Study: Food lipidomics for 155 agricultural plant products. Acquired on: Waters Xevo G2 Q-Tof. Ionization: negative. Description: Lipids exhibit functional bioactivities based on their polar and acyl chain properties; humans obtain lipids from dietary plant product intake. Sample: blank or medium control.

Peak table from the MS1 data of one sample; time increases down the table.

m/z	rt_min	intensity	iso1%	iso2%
126.877	13.82	1.3e2	-	-
166.905	13.82	1.9e2	-	-
214.879	13.83	2.8e2	-	-
232.770	13.83	2.7e2	-	-
182.949	13.83	3.6e2	-	-
322.717	13.83	2.8e2	-	-
187.864	13.84	2.0e2	-	-
230.978	13.84	1.2e2	-	-
144.885	13.84	1.2e2	-	-
102.949	13.84	1.2e2	-	-
341.053	13.84	2.5e2	-	-
174.954	13.84	1.9e2	-	-
136.860	13.85	3.2e2	-	-
180.832	13.85	2.8e2	-	-
223.795	13.85	1.9e2	-	-
318.719	13.85	1.6e2	-	-
276.739	13.85	3.4e2	-	-
184.914	13.85	1.6e2	-	-
228.980	13.86	2.6e2	-	-
144.878	13.86	2.3e2	-	-
141.866	13.86	2.2e2	-	-
168.885	13.86	1.7e2	-	-
189.852	13.86	1.3e2	-	-
221.839	13.87	1.8e2	-	-
124.051	13.87	1.1e2	-	-
178.971	13.87	2.9e2	-	-
251.995	13.87	1.9e2	-	-
256.954	13.87	2.3e2	-	-
162.841	13.87	1.8e2	-	-
146.957	13.87	9.2e1	-	-
320.721	13.88	1.9e2	-	-
214.882	13.88	1.5e2	-	-
142.878	13.88	1.9e2	-	-
106.040	13.88	1.9e2	-	-
102.945	13.88	1.3e2	-	-
230.766	13.89	2.0e2	-	-
184.918	13.89	1.9e2	-	-
162.983	13.89	1.3e2	-	-
221.795	13.89	1.1e2	-	-
252.997	13.90	1.0e2	-	-
109.042	13.90	2.4e2	-	-
162.835	13.90	2.2e2	-	-
234.757	13.90	1.4e2	-	-
137.008	13.90	3.2e2	-	-
320.714	13.91	3.0e2	-	-
253.001	13.91	2.6e2	-	-
295.042	13.91	1.9e2	-	-
166.908	13.91	1.7e2	-	-
205.935	13.91	1.7e2	-	-
232.763	13.91	3.2e2	-	-
206.973	13.91	2.9e2	-	-
278.738	13.91	2.0e2	-	-
280.821	13.91	1.6e2	-	-
136.855	13.92	1.0e2	-	-
228.974	13.92	3.7e2	-	-
212.893	13.92	2.0e2	-	-
273.005	13.92	1.5e2	-	-
146.962	13.92	1.4e2	-	-
253.993	13.92	1.1e2	-	-
187.857	13.93	2.2e2	-	-
168.888	13.93	9.5e1	-	-
184.918	13.93	2.7e2	-	-
274.740	13.93	2.3e2	-	-
298.997	13.93	1.9e2	-	-
171.953	13.93	1.4e2	-	-
144.879	13.94	2.6e2	-	-
136.867	13.94	2.0e2	-	-
168.901	13.94	3.0e2	-	-
256.951	13.94	1.8e2	-	-
107.025	13.94	1.5e2	-	-
210.896	13.95	1.6e2	-	-
112.919	13.96	1.5e2	-	-
136.052	13.96	1.1e2	-	-
251.992	13.96	1.4e2	-	-
162.835	13.97	3.4e2	-	-
190.925	13.97	2.5e2	-	-
127.052	13.97	1.6e2	-	-
221.796	13.97	9.1e1	-	-
187.864	13.97	3.1e2	-	-
144.886	13.97	1.5e2	-	-
148.050	13.97	1.1e2	-	-
322.707	13.98	2.9e2	-	-
252.993	13.98	2.8e2	-	-
166.905	13.98	1.9e2	-	-
160.832	13.98	1.6e2	-	-
223.797	13.98	1.5e2	-	-
276.735	13.98	3.0e2	-	-
162.840	13.99	2.9e2	-	-
146.941	13.99	2.1e2	-	-
136.863	14.00	2.9e2	-	-
178.977	14.01	4.0e2	-	-
232.759	14.01	2.2e2	-	-
228.981	14.01	3.2e2	-	-
278.738	14.01	2.4e2	-	-
223.791	14.01	2.4e2	-	-
146.963	14.01	2.2e2	-	-
106.040	14.01	2.0e2	-	-
256.955	14.02	2.5e2	-	-
168.903	14.02	1.4e2	-	-
141.863	14.02	2.1e2	-	-
